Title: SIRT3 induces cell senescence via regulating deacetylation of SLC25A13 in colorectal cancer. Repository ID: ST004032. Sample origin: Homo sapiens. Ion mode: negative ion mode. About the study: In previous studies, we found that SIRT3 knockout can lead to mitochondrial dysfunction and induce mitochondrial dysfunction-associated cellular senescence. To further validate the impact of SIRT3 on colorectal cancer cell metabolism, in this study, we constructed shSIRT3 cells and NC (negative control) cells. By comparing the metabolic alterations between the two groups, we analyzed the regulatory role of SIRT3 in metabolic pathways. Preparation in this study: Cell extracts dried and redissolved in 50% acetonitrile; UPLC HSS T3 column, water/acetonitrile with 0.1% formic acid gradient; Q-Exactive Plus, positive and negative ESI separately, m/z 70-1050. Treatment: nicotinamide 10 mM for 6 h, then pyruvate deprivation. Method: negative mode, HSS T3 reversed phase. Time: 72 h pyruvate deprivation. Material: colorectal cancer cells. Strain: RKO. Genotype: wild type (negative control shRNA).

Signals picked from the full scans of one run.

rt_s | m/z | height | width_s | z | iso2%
652 | 267.1519 | 2.0e5 | 19 | - | -
653 | 192.9272 | 1.0e6 | 131 | - | -
653 | 396.2139 | 4.1e5 | 4 | - | -
654 | 810.5258 | 7.4e5 | 85 | - | -
654 | 957.6279 | 3.9e5 | 22 | - | -
654 | 887.5536 | 1.9e5 | 43 | - | -
655 | 173.9244 | 3.4e5 | 28 | - | -
655 | 284.1855 | 3.0e5 | 10 | - | -
655 | 333.1339 | 2.8e5 | 29 | - | -
655 | 340.2841 | 2.6e5 | 4 | - | -
655 | 552.3288 | 1.7e5 | 26 | - | -
655 | 283.1903 | 1.6e5 | 32 | - | -
656 | 429.0783 | 7.0e5 | 33 | 1 | -
656 | 173.1165 | 6.9e5 | 7 | - | -
656 | 484.2655 | 5.8e5 | 5 | - | -
656 | 884.5341 | 5.5e5 | 81 | - | -
656 | 258.1521 | 3.0e5 | 14 | - | -
656 | 523.2852 | 2.8e5 | 51 | - | -
656 | 590.3443 | 2.6e5 | 49 | - | -
656 | 311.1853 | 2.1e5 | 5 | - | -
656 | 690.2995 | 1.7e5 | 29 | - | -
657 | 885.5457 | 1.2e6 | 74 | 1 | -
657 | 324.1989 | 4.5e5 | 4 | - | -
657 | 169.0852 | 3.1e5 | 6 | - | -
657 | 268.1461 | 1.7e5 | 6 | - | -
657 | 269.1383 | 1.9e6 | 8 | 1 | -
657 | 200.1177 | 1.4e6 | 9 | - | -
657 | 315.1798 | 8.5e5 | 5 | - | -
657 | 461.1800 | 2.2e5 | 5 | - | -
658 | 251.1127 | 1.1e6 | 5 | - | -
658 | 481.0402 | 4.5e5 | 5 | - | -
658 | 384.2658 | 4.2e5 | 4 | - | -
659 | 343.0709 | 1.9e6 | 7 | 1 | -
659 | 439.1509 | 1.4e6 | 5 | 1 | 32
659 | 333.0900 | 7.1e5 | 7 | - | -
659 | 439.3008 | 5.8e5 | 19 | - | -
659 | 227.1275 | 3.6e5 | 6 | - | -
659 | 346.2947 | 3.2e5 | 4 | - | -
659 | 89.1742 | 1.6e5 | 13 | - | -
660 | 509.2862 | 1.1e6 | 103 | - | -
660 | 447.0889 | 8.2e5 | 27 | - | -
660 | 329.2319 | 6.8e5 | 11 | - | -
660 | 237.1118 | 2.8e5 | 4 | - | -
660 | 531.2873 | 2.6e5 | 23 | - | -
660 | 555.2707 | 2.3e5 | 50 | - | -
661 | 883.5308 | 1.0e6 | 77 | - | -
661 | 194.9226 | 4.6e5 | 73 | - | -
661 | 90.9316 | 4.0e5 | 133 | - | -
661 | 496.3027 | 2.5e5 | 9 | - | -
661 | 584.2967 | 2.1e5 | 52 | - | -
661 | 92.9271 | 2.1e5 | 23 | - | -
661 | 165.0539 | 1.7e5 | 5 | - | -
662 | 786.5261 | 1.3e6 | 84 | 1 | -
662 | 289.0680 | 8.2e5 | 7 | - | -
662 | 290.1961 | 5.5e5 | 8 | - | -
662 | 562.2219 | 4.1e5 | 23 | - | -
662 | 181.0701 | 2.2e5 | 201 | - | -
662 | 888.6202 | 2.2e5 | 56 | - | -
663 | 243.1588 | 1.5e6 | 5 | - | -
663 | 857.5146 | 5.6e5 | 79 | - | -
663 | 396.2405 | 4.6e5 | 4 | - | -
663 | 742.4269 | 3.6e5 | 4 | - | -
663 | 311.2215 | 2.2e5 | 12 | - | -
663 | 113.9871 | 1.6e5 | 18 | - | -
664 | 187.1323 | 4.7e5 | 7 | - | -
664 | 489.1747 | 3.2e5 | 9 | - | -
664 | 494.2869 | 2.4e5 | 14 | - | -
664 | 99.0432 | 1.7e5 | 23 | - | -
665 | 448.0924 | 2.2e5 | 27 | - | -
665 | 146.0440 | 1.8e5 | 16 | - | -
665 | 564.3284 | 1.8e5 | 13 | - | -
666 | 470.2868 | 9.4e5 | 5 | 1 | -
666 | 582.3386 | 2.4e5 | 17 | - | -
666 | 112.0214 | 1.9e5 | 45 | - | -
666 | 141.0175 | 1.6e5 | 15 | - | -
667 | 422.2297 | 1.9e6 | 5 | 1 | -
667 | 286.1284 | 1.8e6 | 5 | - | -
667 | 99.0068 | 1.0e6 | 7 | - | -
667 | 530.2839 | 9.4e5 | 27 | - | -
667 | 600.3213 | 8.6e5 | 84 | - | -
667 | 570.3659 | 3.1e5 | 18 | - | -
667 | 166.0491 | 3.0e5 | 18 | - | -
667 | 484.2745 | 2.7e5 | 31 | - | -
667 | 538.3493 | 1.9e5 | 19 | - | -
667 | 135.8929 | 1.8e5 | 24 | - | -
667 | 162.0655 | 1.7e5 | 26 | - | -
667 | 349.2006 | 1.6e5 | 7 | - | -
668 | 466.2918 | 2.0e6 | 22 | 1 | -
668 | 468.2710 | 9.0e5 | 5 | - | -
668 | 506.2868 | 6.3e5 | 65 | - | -
668 | 983.6427 | 5.0e5 | 16 | 1 | -
668 | 761.5131 | 2.8e5 | 41 | - | -
668 | 427.0626 | 2.7e5 | 5 | - | -
668 | 213.1117 | 1.8e5 | 10 | - | -
669 | 528.2712 | 6.4e5 | 80 | - | -
669 | 492.1937 | 6.2e5 | 6 | - | -
669 | 445.1849 | 6.2e5 | 6 | - | -
669 | 96.8356 | 6.1e5 | 11 | - | -
669 | 604.3707 | 2.9e5 | 17 | - | -
669 | 149.0587 | 2.6e5 | 5 | - | -
669 | 91.0282 | 2.6e5 | 16 | - | -
669 | 418.3060 | 2.5e5 | 5 | - | -
669 | 120.0184 | 2.0e5 | 17 | - | -
670 | 569.3637 | 1.2e6 | 27 | - | -
670 | 193.0854 | 3.6e5 | 4 | - | -
670 | 855.6560 | 3.5e5 | 38 | - | -
670 | 566.3812 | 2.5e5 | 16 | - | -
670 | 508.3384 | 2.5e5 | 26 | - | -
670 | 404.3265 | 2.2e5 | 5 | - | -
671 | 612.3490 | 5.2e5 | 26 | - | -
671 | 558.2813 | 4.2e5 | 94 | 1 | -
671 | 448.3049 | 4.1e5 | 5 | - | -
671 | 490.3282 | 3.9e5 | 40 | - | -
671 | 582.2814 | 3.2e5 | 71 | - | -
671 | 283.2266 | 2.1e5 | 27 | - | -
671 | 502.2922 | 1.9e5 | 14 | - | -
671 | 325.1997 | 1.9e5 | 19 | - | -
671 | 89.9238 | 1.8e5 | 146 | - | -
672 | 134.0453 | 2.0e6 | 50 | - | -
672 | 446.2294 | 1.1e6 | 5 | - | -
672 | 331.2476 | 5.4e5 | 7 | - | -
672 | 857.6695 | 1.7e5 | 22 | - | -
672 | 165.0539 | 1.6e5 | 9 | - | -
673 | 146.0229 | 2.2e5 | 32 | - | -
674 | 241.1431 | 1.5e6 | 5 | - | -
674 | 282.2062 | 1.2e6 | 5 | - | -
674 | 483.2708 | 9.4e5 | 76 | - | -
674 | 469.3629 | 3.4e5 | 4 | - | -
674 | 746.4968 | 2.1e5 | 7 | - | -
674 | 255.1048 | 1.9e5 | 47 | - | -
674 | 856.6592 | 1.8e5 | 47 | - | -
674 | 564.3284 | 1.6e5 | 6 | - | -
675 | 534.2812 | 1.3e6 | 6 | 1 | -
675 | 616.3596 | 4.8e5 | 24 | 1 | -
675 | 197.1531 | 4.1e5 | 4 | - | -
675 | 505.3112 | 3.3e5 | 39 | - | -
675 | 496.2668 | 3.1e5 | 41 | - | -
675 | 765.5805 | 2.4e5 | 63 | - | -
675 | 301.1576 | 1.8e5 | 8 | - | -
676 | 634.3311 | 1.8e6 | 20 | 1 | -
676 | 227.1274 | 1.1e6 | 6 | - | -
676 | 638.2741 | 9.9e5 | 19 | 1 | -
676 | 214.1334 | 9.8e5 | 7 | - | -
676 | 583.3340 | 9.6e5 | 19 | 1 | -
676 | 321.1305 | 8.6e5 | 5 | - | -
676 | 774.4898 | 4.6e5 | 5 | 1 | -
676 | 814.5928 | 3.0e5 | 42 | - | -
676 | 714.2741 | 2.4e5 | 21 | - | -
676 | 84.0265 | 1.8e5 | 18 | - | -
676 | 107.0362 | 1.8e5 | 12 | - | -
677 | 313.2371 | 9.3e5 | 11 | - | -
677 | 299.1485 | 7.7e5 | 5 | - | -
677 | 507.2924 | 4.0e5 | 5 | - | -
677 | 91.0282 | 3.3e5 | 18 | - | -
677 | 529.2746 | 1.9e5 | 55 | - | -
677 | 113.0589 | 1.9e5 | 23 | - | -
677 | 187.0603 | 1.9e5 | 9 | - | -
677 | 144.0548 | 1.7e5 | 4 | - | -
677 | 604.3001 | 1.6e5 | 15 | - | -
678 | 556.3155 | 1.2e6 | 21 | 1 | 35
678 | 96.8357 | 5.9e5 | 7 | - | -
678 | 191.1061 | 3.6e5 | 5 | - | -
678 | 177.0903 | 2.1e5 | 4 | - | -
678 | 750.5732 | 1.7e5 | 69 | - | -
678 | 566.2848 | 1.7e5 | 6 | - | -
679 | 504.3076 | 1.0e6 | 47 | - | -
679 | 788.5781 | 6.9e5 | 58 | - | -
679 | 526.2915 | 4.0e5 | 45 | - | -
679 | 794.5453 | 3.5e5 | 58 | - | -
679 | 552.2709 | 3.2e5 | 59 | - | -
679 | 556.2662 | 2.7e5 | 55 | - | -
679 | 876.5715 | 2.4e5 | 54 | - | -
679 | 610.3697 | 2.2e5 | 23 | - | -
679 | 816.6087 | 2.1e5 | 71 | - | -
679 | 92.2892 | 1.9e5 | 38 | - | -
679 | 873.5631 | 1.8e5 | 23 | - | -
680 | 720.5348 | 1.0e6 | 58 | 1 | -
680 | 798.5256 | 7.2e5 | 61 | - | -
680 | 497.3464 | 5.6e5 | 6 | - | -
680 | 760.5102 | 5.0e5 | 78 | - | -
680 | 824.5410 | 4.7e5 | 72 | - | -
680 | 435.2498 | 3.3e5 | 68 | - | -
680 | 507.2707 | 2.9e5 | 55 | - | -
680 | 601.3229 | 2.4e5 | 15 | - | -
680 | 746.5079 | 2.0e5 | 32 | - | -
680 | 819.5909 | 1.7e5 | 9 | - | -
680 | 215.1638 | 1.7e5 | 8 | - | -
681 | 750.5246 | 1.5e6 | 75 | - | -
681 | 353.0474 | 1.0e6 | 5 | - | -
681 | 187.1323 | 8.2e5 | 5 | - | -
681 | 340.2018 | 2.8e5 | 84 | - | -
682 | 779.5598 | 1.2e6 | 81 | - | -
682 | 832.5957 | 9.4e5 | 90 | 1 | -
682 | 480.3082 | 8.4e5 | 9 | 1 | -
682 | 829.5763 | 7.1e5 | 68 | - | -
682 | 257.1746 | 5.0e5 | 6 | - | -
682 | 836.5327 | 4.8e5 | 79 | - | -
682 | 211.1324 | 3.4e5 | 7 | - | -
682 | 259.1539 | 2.9e5 | 5 | - | -
682 | 870.5439 | 2.5e5 | 44 | - | -
